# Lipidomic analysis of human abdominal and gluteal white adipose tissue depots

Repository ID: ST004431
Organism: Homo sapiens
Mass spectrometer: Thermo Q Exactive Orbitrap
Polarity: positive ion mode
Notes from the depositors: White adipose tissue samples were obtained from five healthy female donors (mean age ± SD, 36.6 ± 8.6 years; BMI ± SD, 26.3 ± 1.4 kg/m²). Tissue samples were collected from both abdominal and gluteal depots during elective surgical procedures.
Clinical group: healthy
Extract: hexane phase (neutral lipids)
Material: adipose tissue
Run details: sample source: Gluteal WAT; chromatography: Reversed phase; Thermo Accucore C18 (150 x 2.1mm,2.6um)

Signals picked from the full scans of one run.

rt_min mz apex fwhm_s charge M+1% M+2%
0.23 919.817 4.2e4 21 - - -
0.23 295.191 3.8e4 29 - - -
0.27 376.325 3.3e4 13 - - -
0.32 504.321 3.6e4 24 - - -
0.45 342.264 3.8e4 29 - - -
0.45 280.163 3.6e4 19 - - -
0.50 420.825 3.8e4 27 - - -
0.50 297.898 3.7e4 29 - - -
0.50 894.808 3.2e4 21 - - -
0.54 419.248 4.1e4 27 - - -
0.54 755.659 4.0e4 27 - - -
0.54 359.205 3.8e4 19 - - -
0.54 323.185 3.5e4 16 - - -
0.59 667.480 3.8e4 24 - - -
0.76 520.334 8.3e5 8 - - -
0.76 316.212 8.1e5 8 - - -
0.76 564.360 5.2e5 8 - - -
0.76 362.927 2.8e5 16 - - -
0.76 652.413 2.3e5 13 - - -
0.76 608.387 2.1e5 11 - - -
0.81 261.112 1.4e6 13 - - -
0.81 273.137 1.1e6 8 - - -
0.81 284.188 1.8e5 8 - - -
0.81 492.885 1.5e5 16 - - -
0.81 300.896 1.4e5 13 - - -
0.81 330.228 1.4e5 32 - - -
0.85 270.192 1.5e6 8 - - -
0.85 402.271 1.4e6 8 - - -
0.85 342.213 1.3e6 11 - - -
0.85 298.187 1.2e6 11 - - -
0.85 262.238 1.0e6 13 - - -
0.85 386.239 9.0e5 11 - - -
0.85 312.202 7.7e5 8 - - -
0.85 273.168 5.4e5 11 - - -
0.85 372.223 5.0e5 8 - - -
0.85 328.234 4.7e5 11 - - -
0.85 430.266 3.7e5 11 - - -
0.85 261.222 2.7e5 16 - - -
0.85 269.137 2.6e5 11 - - -
0.85 372.260 2.1e5 11 - - -
0.85 260.186 1.8e5 11 - - -
0.85 257.137 1.7e5 16 - - -
0.85 300.278 1.5e5 19 - - -
0.90 268.212 1.0e6 11 - - -
0.90 252.218 7.5e5 8 - - -
0.90 299.111 5.4e5 11 - - -
0.90 255.158 5.4e5 11 - - -
0.90 309.228 3.8e5 11 - - -
0.90 295.212 3.4e5 8 - - -
0.90 293.197 1.9e5 19 - - -
0.94 330.192 8.1e4 16 - - -
0.94 314.197 7.5e4 22 - - -
0.99 474.307 2.7e5 14 - - -
0.99 451.231 2.5e5 13 - - -
0.99 299.184 2.0e5 8 - - -
0.99 328.212 1.9e5 14 - - -
0.99 251.165 1.1e5 19 - - -
0.99 342.301 9.7e4 136 - - -
0.99 302.233 9.3e4 75 - - -
0.99 505.856 8.8e4 27 - - -
0.99 295.154 7.8e4 24 - - -
0.99 272.222 7.0e4 200 - - -
0.99 257.175 5.6e4 59 - - -
0.99 346.223 4.9e4 19 - - -
1.03 304.300 1.1e6 11 1 22 -
1.03 376.306 7.7e5 11 - - -
1.03 357.148 6.5e5 11 - - -
1.03 290.269 6.4e5 14 - - -
1.03 371.163 5.5e5 11 - - -
1.03 343.296 5.0e5 8 - - -
1.03 326.197 4.2e5 11 - - -
1.03 375.322 3.8e5 13 - - -
1.03 341.196 3.6e5 11 - - -
1.03 460.270 3.5e5 8 - - -
1.03 311.186 3.4e5 14 - - -
1.03 468.391 3.2e5 13 1 32 -
1.03 354.228 3.1e5 11 - - -
1.03 356.244 3.0e5 11 - - -
1.03 327.009 2.9e5 11 - - -
1.03 395.365 2.5e5 19 - - -
1.03 288.254 2.4e5 16 - - -
1.03 682.364 2.4e5 11 - - -
1.03 271.189 2.3e5 13 - - -
1.03 392.265 2.3e5 13 - - -
1.03 265.180 2.2e5 38 - - -
1.03 267.123 2.1e5 8 - - -
1.03 295.191 2.1e5 13 - - -
1.03 686.497 2.0e5 11 - - -
1.03 285.134 1.9e5 8 - - -
1.03 319.285 1.8e5 8 - - -
1.03 382.259 1.8e5 8 - - -
1.03 385.179 1.7e5 11 - - -
1.03 460.294 1.7e5 8 - - -
1.03 469.315 1.7e5 19 - - -
1.03 504.321 1.6e5 8 - - -
1.03 298.347 1.6e5 22 - - -
1.03 255.196 1.5e5 16 - - -
1.03 294.264 1.5e5 11 - - -
1.03 336.311 1.5e5 13 - - -
1.03 548.347 1.4e5 11 - - -
1.03 332.280 1.3e5 11 - - -
1.03 341.269 1.2e5 14 - - -
1.03 358.296 1.2e5 11 - - -
1.03 416.268 1.1e5 11 - - -
1.03 448.292 1.1e5 13 - - -
1.03 270.316 1.1e5 11 - - -
1.03 337.235 1.1e5 27 - - -
1.03 386.254 9.5e4 29 - - -
1.03 297.170 9.3e4 27 - - -
1.03 362.291 8.6e4 208 - - -
1.03 329.252 8.2e4 141 - - -
1.03 316.285 7.9e4 27 - - -
1.03 513.420 7.9e4 19 - - -
1.03 358.223 7.8e4 30 - - -
1.03 370.223 7.4e4 19 - - -
1.03 358.259 7.1e4 37 - - -
1.03 255.123 7.0e4 16 - - -
1.03 536.893 7.0e4 32 - - -
1.03 297.206 6.8e4 152 - - -
1.03 309.168 6.8e4 14 - - -
1.03 836.770 6.4e4 221 - - -
1.03 284.223 6.2e4 30 - - -
1.03 682.563 6.1e4 29 - - -
1.03 360.238 5.4e4 24 - - -
1.08 284.332 1.1e6 19 1 19 -
1.08 330.337 3.8e5 16 - - -
1.08 286.144 2.6e5 11 - - -
1.08 332.332 1.7e5 77 - - -
1.08 448.340 6.6e4 13 - - -
1.08 281.139 6.1e4 19 - - -
1.08 342.264 4.8e4 67 - - -
1.08 643.535 4.8e4 104 - - -
1.12 316.249 5.3e4 27 - - -
1.17 298.202 7.1e5 11 - - -
1.17 310.202 5.1e5 11 - - -
1.17 326.233 2.2e5 24 - - -
1.17 338.233 2.0e5 16 - - -
1.17 269.175 1.1e5 43 - - -
1.17 274.202 8.7e4 35 - - -
1.17 376.270 8.2e4 19 - - -
1.17 280.838 4.7e4 27 - - -
1.21 342.228 2.9e5 11 - - -
1.21 370.259 1.0e5 37 - - -
1.21 372.239 9.5e4 24 - - -
1.21 314.233 8.7e4 27 - - -
1.21 353.195 6.7e4 11 - - -
1.21 302.197 6.5e4 27 - - -
1.21 697.582 4.5e4 43 - - -
1.26 307.248 5.4e4 11 - - -
1.26 780.635 4.1e4 13 - - -
1.30 283.191 5.0e5 13 - - -
1.30 300.217 2.3e5 32 - - -
1.30 325.201 1.9e5 43 - - -
1.34 323.222 4.1e5 8 - - -
1.34 356.244 3.6e5 13 - - -
1.34 299.176 1.0e5 11 - - -
1.34 793.675 5.0e4 32 - - -
1.34 341.233 5.0e4 82 - - -
1.39 348.238 1.3e6 16 - - -
1.39 278.894 2.2e5 424 - - -
1.39 316.154 1.2e5 13 - - -
1.39 334.223 9.2e4 13 - - -
1.39 558.905 4.9e4 56 - - -
1.39 345.264 3.8e4 13 - - -
1.43 309.206 3.9e5 37 1 20 -
1.43 356.290 5.6e4 136 - - -
1.43 740.604 5.0e4 43 - - -
1.43 628.480 4.6e4 53 - - -
1.43 768.707 4.5e4 40 - - -
1.43 388.306 4.4e4 24 - - -
1.43 708.579 4.2e4 24 - - -
1.43 671.566 4.1e4 37 - - -
1.43 834.755 3.5e4 19 - - -
1.48 337.238 5.0e5 11 - - -
1.48 281.175 4.5e5 13 - - -
1.48 263.165 7.4e4 40 - - -
1.48 379.856 7.3e4 173 - - -
1.48 385.813 6.9e4 88 - - -
1.48 268.865 6.4e4 64 - - -
1.48 255.945 6.3e4 66 - - -
1.48 336.852 5.8e4 43 - - -
1.48 726.589 5.6e4 29 - - -
1.48 545.462 5.3e4 24 - - -
1.48 262.926 5.2e4 45 - - -
1.48 297.898 5.1e4 16 - - -
1.48 351.253 5.0e4 58 - - -
1.48 752.604 4.8e4 27 - - -
1.48 314.278 4.5e4 45 - - -
1.48 637.561 4.5e4 61 - - -
1.48 652.413 4.1e4 64 - - -
1.48 656.511 4.0e4 27 - - -
1.52 337.201 4.1e5 11 - - -
1.52 339.217 3.7e5 11 - - -
1.52 384.275 1.4e5 19 - - -
1.52 284.850 9.6e4 109 - - -
1.52 311.869 7.9e4 192 - - -
1.52 284.908 7.7e4 125 - - -
1.52 286.949 7.1e4 125 - - -
1.52 645.969 5.8e4 24 - - -
1.52 490.413 4.7e4 90 - - -
1.52 630.559 4.7e4 32 - - -
1.52 369.828 4.4e4 24 - - -
1.57 293.175 1.0e6 11 1 21 -
1.57 312.254 6.9e5 13 1 19 -
1.57 338.233 3.4e5 11 - - -
1.57 282.905 8.5e4 85 - - -
1.57 408.852 6.7e4 72 - - -
1.57 340.864 6.7e4 77 - - -
1.57 741.644 4.6e4 29 - - -
1.61 313.144 1.2e6 13 1 19 -
1.61 358.202 1.1e6 11 1 25 -
1.61 335.126 1.0e6 11 1 24 -
1.61 351.100 6.3e5 11 - - -
1.61 329.233 1.1e5 16 - - -
1.61 267.232 8.2e4 261 - - -
1.66 302.306 1.1e5 11 - - -
1.66 418.881 9.1e4 165 - - -
1.66 319.880 5.1e4 56 - - -
1.66 294.868 4.1e4 32 - - -
1.70 269.248 2.7e5 11 - - -
1.70 510.391 8.2e4 90 - - -
1.70 663.455 4.7e4 98 - - -
1.74 536.892 5.3e4 35 - - -
1.74 836.736 5.1e4 149 - - -
1.74 575.504 4.2e4 24 - - -
1.79 267.172 1.1e6 11 1 13 -
1.79 367.248 6.0e4 45 - - -
1.79 503.415 4.8e4 48 - - -
1.79 261.112 4.0e4 40 - - -
1.79 284.222 3.7e4 19 - - -
1.83 324.217 1.5e6 11 1 21 -
1.83 317.115 7.5e5 11 - - -
1.83 294.879 1.2e5 339 - - -
1.88 444.310 4.0e5 11 - - -
1.88 421.233 3.9e5 11 - - -
1.88 273.185 1.2e5 16 - - -
1.88 389.113 6.1e4 29 - - -
1.88 585.529 4.1e4 37 - - -
1.92 257.175 6.1e4 27 - - -
1.92 544.387 4.7e4 35 - - -
1.92 353.842 3.6e4 21 - - -
1.97 362.866 1.5e5 413 - - -
1.97 386.290 8.4e4 11 - - -
1.97 732.549 6.7e4 13 - - -
1.97 435.871 5.0e4 74 - - -
2.01 688.522 9.7e4 24 - - -
2.01 444.332 7.4e4 27 - - -
2.01 400.306 6.9e4 16 - - -
2.01 295.884 6.8e4 208 - - -
2.01 486.868 6.6e4 101 - - -
2.01 470.853 4.5e4 24 - - -
2.05 644.495 1.6e5 16 - - -
2.05 722.506 8.7e4 24 - - -
2.05 624.521 4.5e4 98 - - -
2.05 741.644 4.0e4 21 - - -
2.10 600.469 2.9e5 16 1 37 -
2.10 554.419 9.3e4 253 - - -
2.10 308.280 7.5e4 202 - - -
2.10 766.693 4.1e4 77 - - -
2.14 299.178 2.8e5 11 - - -
2.14 678.480 2.1e5 19 1 37 -
2.14 270.316 5.3e4 59 - - -
2.14 482.856 4.3e4 85 - - -
2.14 252.217 3.8e4 35 - - -
2.19 508.386 1.4e6 698 1 29 -
2.19 596.438 1.4e6 749 - - -
2.19 640.464 1.2e6 560 1 38 -
2.19 556.443 4.8e5 16 1 31 -
2.19 634.454 4.2e5 19 1 34 -
2.19 368.280 9.1e4 16 - - -
2.19 549.381 4.8e4 16 - - -
2.19 447.845 4.7e4 32 - - -
2.19 671.567 4.4e4 29 - - -
2.19 391.830 4.0e4 24 - - -
2.23 552.412 1.4e6 560 - - -
2.23 590.428 8.4e5 16 1 37 -
2.23 512.417 7.4e5 19 1 31 -
2.23 279.196 9.1e4 43 - - -
2.23 325.238 7.3e4 197 - - -
2.23 492.866 4.5e4 40 - - -
2.28 468.391 9.8e5 16 1 28 -
2.28 403.233 7.0e5 11 - - -
2.28 425.215 6.5e5 11 - - -
2.28 448.292 3.6e5 11 - - -
2.28 682.563 4.3e4 43 - - -
2.32 684.576 5.6e4 165 - - -
2.32 545.461 3.5e4 27 - - -
2.36 424.364 1.3e6 16 1 22 -
2.36 323.222 1.5e5 29 - - -
2.36 287.222 1.2e5 27 - - -
2.36 598.445 1.1e5 259 - - -
2.36 369.264 8.8e4 56 - - -
2.36 466.364 5.7e4 93 - - -
2.41 380.338 8.0e5 16 1 21 -
2.41 363.311 2.2e5 16 - - -
2.41 486.380 2.1e5 24 1 31 -
2.41 441.321 1.8e5 19 - - -
2.41 463.304 8.5e4 13 - - -
2.41 603.535 5.6e4 128 - - -
2.41 342.374 5.1e4 48 - - -
2.41 345.264 4.9e4 61 - - -
2.41 376.325 4.4e4 32 - - -
2.41 430.855 4.2e4 45 - - -
2.45 553.415 4.8e5 515 - - -
2.45 293.248 8.9e4 13 - - -
2.45 329.280 6.4e4 59 - - -
2.45 476.396 4.3e4 56 - - -
2.50 397.296 5.6e5 16 1 21 -
2.50 336.311 4.0e5 16 1 19 -
2.50 442.353 2.9e5 13 1 24 -
2.50 340.249 2.1e5 13 - - -
2.50 419.277 1.6e5 16 - - -
2.50 368.280 1.2e5 13 - - -
2.50 686.497 9.7e4 245 - - -
2.50 271.154 9.7e4 21 - - -
2.50 341.269 9.3e4 194 - - -
2.50 377.310 6.3e4 149 - - -
2.50 548.347 5.0e4 59 - - -
2.50 776.642 4.8e4 19 - - -
2.50 916.797 4.7e4 51 - - -
2.50 656.512 4.0e4 40 - - -
2.54 398.327 4.4e5 16 1 24 -
2.54 307.191 3.6e5 11 - - -
2.54 375.251 3.0e5 16 - - -
2.54 439.315 2.8e5 413 - - -
2.54 642.471 1.0e5 210 - - -
2.54 861.599 6.2e4 173 - - -
2.54 530.370 5.8e4 13 - - -
2.54 531.409 5.2e4 109 - - -
2.59 388.262 1.3e6 11 - - -
2.59 580.416 9.4e4 117 - - -
2.59 328.358 7.7e4 117 - - -
2.59 741.643 4.4e4 19 - - -
2.59 646.957 4.4e4 24 - - -
2.63 728.517 6.8e5 563 1 40 -
2.63 331.225 1.5e5 16 - - -
2.63 326.269 1.2e5 13 - - -
2.63 360.311 5.3e4 72 - - -
2.63 408.286 5.3e4 43 - - -
2.63 404.338 4.5e4 72 - - -
2.67 597.441 4.8e5 560 - - -
2.67 311.295 3.0e5 11 - - -
2.67 421.336 1.9e5 296 - - -
2.67 356.353 1.3e5 13 - - -
2.67 527.869 4.1e4 32 - - -
2.72 299.222 1.2e5 16 - - -
2.72 514.879 7.0e4 90 - - -
2.76 637.561 4.9e4 24 - - -
2.76 776.641 4.3e4 19 - - -
2.81 251.047 6.1e5 16 - - -
2.81 408.231 3.0e5 13 - - -
2.81 500.359 1.2e5 13 - - -
2.81 363.172 1.0e5 16 - - -
2.81 428.338 9.8e4 19 - - -
2.81 536.892 9.6e4 96 - - -
2.81 797.743 5.5e4 112 - - -
2.81 475.383 4.1e4 24 - - -
2.85 376.307 2.8e5 288 - - -
2.85 558.905 8.0e4 88 - - -
2.85 580.918 7.6e4 146 - - -
2.85 668.470 5.0e4 32 - - -
2.90 465.362 3.2e5 467 - - -
2.90 690.458 1.3e5 11 - - -
2.90 448.340 8.4e4 98 - - -
2.90 624.442 7.7e4 83 2 65 -
2.90 384.311 6.5e4 32 - - -
2.90 485.114 5.4e4 19 - - -
2.90 575.504 4.2e4 51 - - -
2.94 463.132 1.7e5 29 1 48 -
2.94 571.462 1.3e5 136 - - -
2.98 323.222 1.6e5 13 - - -
2.98 544.386 1.4e5 16 - - -
2.98 386.290 7.3e4 21 - - -
2.98 322.187 6.0e4 96 - - -
2.98 737.613 5.5e4 149 - - -
2.98 682.563 5.0e4 35 - - -
2.98 267.160 4.6e4 19 - - -
2.98 727.628 4.4e4 27 - - -
3.03 604.443 2.6e5 13 - - -
3.03 356.389 7.0e4 90 - - -
3.03 395.790 6.7e4 168 - - -
3.03 470.853 6.4e4 72 - - -
3.03 427.246 6.1e4 19 - - -
3.03 431.859 6.1e4 184 - - -
3.03 460.294 5.7e4 122 - - -
3.03 300.254 5.2e4 32 - - -
3.03 780.636 5.1e4 90 - - -
3.03 838.748 4.6e4 24 - - -
3.03 585.530 4.2e4 29 - - -
3.07 289.274 1.4e5 104 - - -
3.07 358.151 5.8e4 82 - - -
3.07 316.212 4.4e4 29 - - -
3.07 260.158 4.3e4 29 - - -
3.12 526.432 5.5e5 237 1 33 -
3.12 358.368 5.0e5 61 1 23 -
3.12 560.417 5.0e5 11 1 37 -
3.12 333.300 1.7e5 136 - - -
3.12 480.158 1.1e5 27 - - -
3.12 411.173 1.0e5 56 - - -
3.12 456.231 7.4e4 19 - - -
